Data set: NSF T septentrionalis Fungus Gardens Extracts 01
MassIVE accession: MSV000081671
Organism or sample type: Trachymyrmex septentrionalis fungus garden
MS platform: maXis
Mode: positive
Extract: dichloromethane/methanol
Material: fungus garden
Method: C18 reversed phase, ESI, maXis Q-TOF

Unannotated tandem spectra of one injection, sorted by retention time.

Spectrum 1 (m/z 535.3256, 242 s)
m/z (Th)	Int.
171.120	36
173.133	72
175.147	26
183.119	28
185.134	30
187.112	26
187.146	100
189.164	49
199.148	71
201.130	31
203.141	59
205.157	45
213.162	29
217.119	40
217.157	28
218.125	28
233.118	27
255.139	29
279.120	48
309.205	53
389.288	28
391.298	40
409.312	31
436.285	26
451.283	33
453.298	30
481.291	30
533.306	32

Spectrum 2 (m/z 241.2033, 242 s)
m/z (Th)	Int.
186.118	67
201.066	92
203.121	80
203.150	88
209.122	69
220.960	100
223.022	35
225.228	60
227.985	83

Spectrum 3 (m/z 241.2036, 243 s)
m/z (Th)	Int.
185.118	93
191.101	100
192.089	90
193.164	88
202.090	33
205.122	79
237.050	67
239.183	74

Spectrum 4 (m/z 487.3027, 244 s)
m/z (Th)	Int.
190.077	22
191.142	28
199.121	25
201.129	35
219.103	22
221.135	23
227.139	35
231.164	26
237.041	24
237.164	25
243.105	21
251.149	28
279.131	22
279.177	27
287.198	30
295.209	28
337.218	32
351.228	22
353.237	22
360.236	22
370.217	37
385.241	27
387.279	27
427.247	23
443.311	28
469.301	35
471.272	33
485.289	100

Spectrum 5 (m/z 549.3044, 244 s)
m/z (Th)	Int.
173.093	30
173.132	25
185.131	25
187.146	25
189.125	41
197.094	26
211.148	34
217.127	36
217.159	27
227.145	27
239.144	28
246.120	33
247.100	78
263.142	28
265.146	32
267.156	100
279.125	59
281.181	26
435.289	43
437.270	29
449.226	26
467.284	53
469.301	30
483.228	36
483.276	31
485.248	25
505.310	34
547.303	25

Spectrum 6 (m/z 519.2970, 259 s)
m/z (Th)	Int.
173.132	46
189.094	32
193.118	43
199.151	41
201.130	64
217.121	37
219.141	35
231.135	46
233.118	44
233.150	56
235.167	31
245.122	42
269.196	33
283.204	35
287.171	31
401.219	35
423.248	32
429.304	36
431.240	35
437.268	68
465.297	67
475.287	37
481.260	37
501.317	37
516.370	100
517.272	34
517.312	48
517.367	50

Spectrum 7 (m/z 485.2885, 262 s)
m/z (Th)	Int.
179.089	27
183.116	57
185.140	25
191.110	47
197.132	51
204.149	31
211.111	33
215.105	52
223.068	25
223.146	25
235.145	31
237.165	27
253.198	29
267.155	25
283.168	29
289.189	30
339.182	26
420.270	25
429.199	31
435.287	35
441.306	100
442.303	31
449.262	35
465.252	24
469.286	25
483.266	45
483.309	29
485.284	56

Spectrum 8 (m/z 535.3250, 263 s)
m/z (Th)	Int.
185.135	9
187.109	10
187.147	14
191.145	6
195.115	6
205.121	7
215.106	6
215.142	7
217.121	17
231.136	6
233.118	10
233.150	6
245.115	7
246.119	6
261.111	9
275.132	7
279.123	17
287.055	100
288.058	18
433.273	6
435.285	5
481.295	9
482.300	6
501.286	20
502.285	7
515.297	6
533.310	7
535.323	6

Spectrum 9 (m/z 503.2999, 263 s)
m/z (Th)	Int.
183.120	36
185.139	42
187.146	38
189.125	51
203.145	42
213.128	62
223.167	36
227.136	34
247.147	40
251.126	33
317.216	36
365.249	36
369.205	39
381.279	38
409.272	57
411.253	36
421.269	37
421.313	49
427.282	77
429.275	38
451.281	44
467.275	38
467.313	70
469.294	50
469.318	45
485.299	84
501.291	42
503.295	100

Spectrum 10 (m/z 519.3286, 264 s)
m/z (Th)	Int.
173.131	23
175.146	18
187.148	32
189.129	22
199.148	18
203.109	17
203.144	42
205.157	21
209.150	20
213.093	20
213.126	30
217.121	27
231.136	45
233.152	42
249.147	38
261.150	17
267.155	27
277.177	17
419.289	28
437.303	31
447.289	18
453.312	17
465.298	18
483.308	29
484.317	24
501.316	45
517.301	17
519.335	100

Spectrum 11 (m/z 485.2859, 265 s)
m/z (Th)	Int.
183.067	37
189.094	45
195.114	36
213.126	63
217.124	44
221.127	40
225.171	40
257.085	44
258.153	42
275.137	60
277.144	48
285.180	43
321.204	43
327.192	38
335.200	72
341.252	43
388.247	39
393.250	39
402.253	37
433.265	37
443.251	39
451.274	37
452.321	50
457.295	37
468.269	68
469.300	62
483.275	100
485.284	96

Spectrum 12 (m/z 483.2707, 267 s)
m/z (Th)	Int.
183.055	20
185.099	21
203.142	21
211.163	20
213.128	42
217.123	28
225.128	35
227.104	24
251.139	28
255.175	19
257.160	22
263.183	23
268.139	19
271.166	23
287.248	21
329.203	21
335.200	24
343.150	19
349.200	21
369.238	22
377.125	19
414.269	20
419.284	33
423.250	30
453.252	20
464.289	21
467.289	22
483.272	100
